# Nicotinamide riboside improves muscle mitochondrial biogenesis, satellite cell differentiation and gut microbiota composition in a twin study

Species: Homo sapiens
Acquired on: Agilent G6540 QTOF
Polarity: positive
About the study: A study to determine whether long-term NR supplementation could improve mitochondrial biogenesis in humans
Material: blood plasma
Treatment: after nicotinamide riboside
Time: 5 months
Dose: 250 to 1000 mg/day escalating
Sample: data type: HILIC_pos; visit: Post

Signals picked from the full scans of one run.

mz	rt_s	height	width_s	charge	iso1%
243.134	122	1.6e3	4	-	-
227.175	122	1.5e3	26	-	-
453.397	122	8.9e2	64	-	-
174.123	122	7.2e2	7	-	-
162.127	122	4.9e2	10	-	-
494.324	122	4.0e2	7	-	-
384.347	122	1.6e3	37	-	-
142.096	122	6.8e2	6	-	-
759.574	122	5.7e2	21	-	-
141.102	122	5.0e2	6	-	-
182.985	122	4.7e2	30	-	-
251.153	122	4.6e2	7	-	-
294.253	122	4.5e2	6	-	-
150.127	122	4.5e2	8	-	-
408.175	122	4.3e2	7	-	-
601.265	122	3.9e2	5	-	-
244.191	123	1.4e3	28	-	-
672.291	123	5.6e2	4	-	-
665.459	123	5.0e2	19	-	-
244.263	123	4.5e2	13	-	-
198.158	123	4.0e2	4	-	-
534.315	123	1.6e3	7	-	-
180.102	123	1.3e3	4	-	-
212.142	123	1.1e3	7	-	-
177.138	123	9.4e2	7	-	-
259.103	123	8.2e2	4	-	-
239.147	123	7.6e2	7	-	-
119.089	123	6.6e2	7	-	-
983.607	123	4.4e2	4	-	-
159.150	125	7.8e2	4	-	-
363.310	125	7.5e2	20	-	-
981.593	125	4.5e2	4	-	-
334.137	125	4.1e2	20	-	-
358.203	125	3.9e2	5	-	-
310.165	125	1.8e3	5	-	-
248.095	125	9.2e2	3	-	-
226.182	125	8.4e2	9	-	-
535.320	125	5.0e2	7	-	-
518.322	125	5.0e2	22	-	-
518.265	125	4.4e2	4	-	-
112.050	126	1.0e3	2	-	-
248.093	126	9.9e2	5	-	-
301.140	126	8.9e2	4	-	-
378.177	126	7.0e2	4	-	-
155.117	126	5.9e2	7	-	-
148.043	126	5.0e2	8	-	-
171.149	126	4.1e2	7	-	-
203.063	126	7.5e2	2	-	-
247.107	126	6.7e2	4	-	-
365.345	126	6.5e2	12	-	-
485.358	126	6.2e2	3	-	-
153.138	126	5.2e2	18	-	-
126.066	127	1.6e3	3	-	-
656.317	127	7.6e2	6	-	-
141.958	127	4.0e2	11	-	-
672.526	128	6.1e2	38	-	-
346.131	128	6.1e2	19	-	-
656.310	128	5.5e2	4	-	-
274.166	128	4.9e2	5	-	-
224.132	128	4.6e2	6	-	-
422.351	128	4.4e2	16	-	-
136.075	128	3.9e2	4	-	-
358.092	128	7.2e2	23	-	-
538.540	128	5.9e2	15	-	-
105.954	129	1.4e3	38	-	-
282.282	129	9.4e2	7	-	-
314.177	129	5.9e2	4	-	-
732.541	129	4.9e2	7	-	-
240.100	129	4.4e2	7	-	-
337.272	129	3.9e2	6	-	-
955.579	130	2.1e3	4	1	53
522.258	130	1.2e3	8	-	-
516.248	130	1.1e3	4	-	-
577.211	130	5.9e2	3	-	-
385.352	130	4.7e2	5	-	-
567.179	130	4.3e2	4	-	-
568.186	130	3.8e2	5	-	-
357.687	130	1.7e3	3	-	-
122.081	130	1.3e3	5	-	-
977.561	130	8.8e2	3	1	56
166.073	130	8.3e2	4	-	-
322.283	130	7.0e2	18	-	-
316.321	130	6.5e2	13	-	-
156.113	130	5.6e2	7	-	-
149.108	130	4.8e2	4	-	-
226.179	131	6.1e2	6	-	-
213.138	131	6.0e2	7	-	-
168.122	131	5.0e2	4	-	-
148.112	131	4.6e2	17	-	-
279.158	131	4.4e2	3	-	-
333.145	131	4.2e2	3	-	-
334.134	131	4.2e2	6	-	-
697.337	131	1.4e3	6	1	54
144.102	131	9.8e2	4	-	-
322.287	131	8.0e2	7	-	-
391.342	131	5.2e2	20	-	-
659.512	131	4.8e2	14	-	-
337.315	131	4.3e2	15	-	-
285.297	132	9.2e2	13	-	-
312.155	132	6.1e2	7	-	-
181.170	132	5.2e2	4	-	-
182.985	132	4.7e2	23	-	-
288.226	132	4.3e2	9	-	-
245.187	133	1.8e3	4	-	-
386.125	133	7.5e2	7	-	-
117.101	133	5.9e2	7	-	-
931.576	133	5.1e2	4	-	-
224.074	133	4.6e2	4	-	-
542.424	133	3.9e2	3	-	-
230.139	133	1.8e3	4	-	-
336.317	133	8.8e2	7	-	-
498.257	133	7.2e2	4	-	-
318.182	133	5.8e2	3	-	-
195.148	134	5.4e2	8	-	-
409.371	134	9.0e2	15	-	-
688.520	134	4.7e2	23	-	-
154.097	134	4.0e2	5	-	-
385.346	134	3.9e2	4	-	-
159.066	135	7.7e2	4	-	-
242.222	135	6.8e2	34	-	-
457.158	135	4.3e2	2	-	-
280.235	135	4.2e2	6	-	-
271.092	136	9.6e2	5	-	-
85.028	136	6.1e2	4	-	-
448.308	136	4.9e2	4	-	-
347.315	136	4.7e2	24	-	-
604.390	136	4.0e2	7	-	-
257.221	136	5.7e2	5	-	-
466.313	136	4.9e2	4	-	-
410.347	136	4.5e2	52	-	-
189.068	136	4.5e2	5	-	-
452.278	137	9.2e2	5	-	-
296.150	137	8.8e2	6	-	-
497.424	137	8.5e2	24	-	-
195.184	137	7.4e2	10	-	-
283.178	137	6.8e2	2	-	-
266.220	137	6.7e2	15	-	-
453.279	137	5.5e2	2	-	-
251.156	137	4.8e2	5	-	-
396.360	137	4.0e2	19	-	-
276.197	137	1.1e3	20	-	-
708.492	137	4.2e2	7	-	-
272.233	138	6.0e2	13	-	-
206.116	138	5.2e2	2	-	-
243.207	138	5.2e2	18	-	-
786.605	138	4.5e2	7	-	-
256.175	138	4.5e2	6	-	-
199.128	139	7.6e2	10	-	-
138.055	139	6.0e2	8	-	-
299.138	139	5.3e2	4	-	-
171.149	139	4.6e2	25	-	-
197.126	139	4.0e2	6	-	-
466.299	139	1.3e3	4	-	-
312.325	139	1.1e3	26	-	-
585.475	139	4.7e2	23	-	-
372.271	140	4.9e2	8	-	-
325.202	140	3.9e2	10	-	-
227.172	141	1.4e3	11	-	-
122.055	141	9.5e2	6	-	-
195.148	141	6.5e2	11	-	-
172.098	141	5.7e2	15	-	-
126.110	141	4.1e2	10	-	-
226.180	141	7.4e2	30	-	-
158.067	141	5.1e2	12	-	-
162.128	141	5.1e2	4	-	-
280.240	141	4.9e2	5	-	-
148.113	141	4.3e2	7	-	-
288.227	141	4.0e2	7	-	-
107.069	141	3.9e2	8	-	-
250.144	142	8.9e2	6	-	-
484.303	142	6.8e2	4	-	-
229.198	142	6.0e2	23	-	-
369.346	142	4.0e2	14	-	-
365.345	142	6.5e2	4	-	-
240.196	142	5.4e2	6	-	-
391.285	143	7.8e2	5	-	-
239.149	144	8.2e2	18	-	-
236.938	144	7.0e2	8	-	-
382.376	144	5.3e2	6	-	-
309.295	144	4.9e2	8	-	-
282.280	144	7.2e2	28	-	-
272.229	144	5.0e2	5	-	-
280.238	144	4.7e2	6	-	-
312.159	145	5.9e2	13	-	-
440.386	145	4.5e2	4	-	-
170.129	145	4.5e2	7	-	-
585.480	145	4.4e2	13	-	-
409.374	145	6.2e2	12	-	-
422.347	145	5.1e2	9	-	-
497.340	145	4.5e2	18	-	-
675.679	145	4.5e2	15	-	-
388.253	145	3.8e2	5	-	-
304.129	146	9.9e2	4	-	-
382.380	146	5.5e2	3	-	-
256.175	146	4.9e2	4	-	-
150.128	146	4.2e2	10	-	-
372.275	146	4.1e2	9	-	-
523.286	147	7.2e2	5	1	54
285.298	147	5.4e2	9	-	-
131.162	147	4.4e2	15	-	-
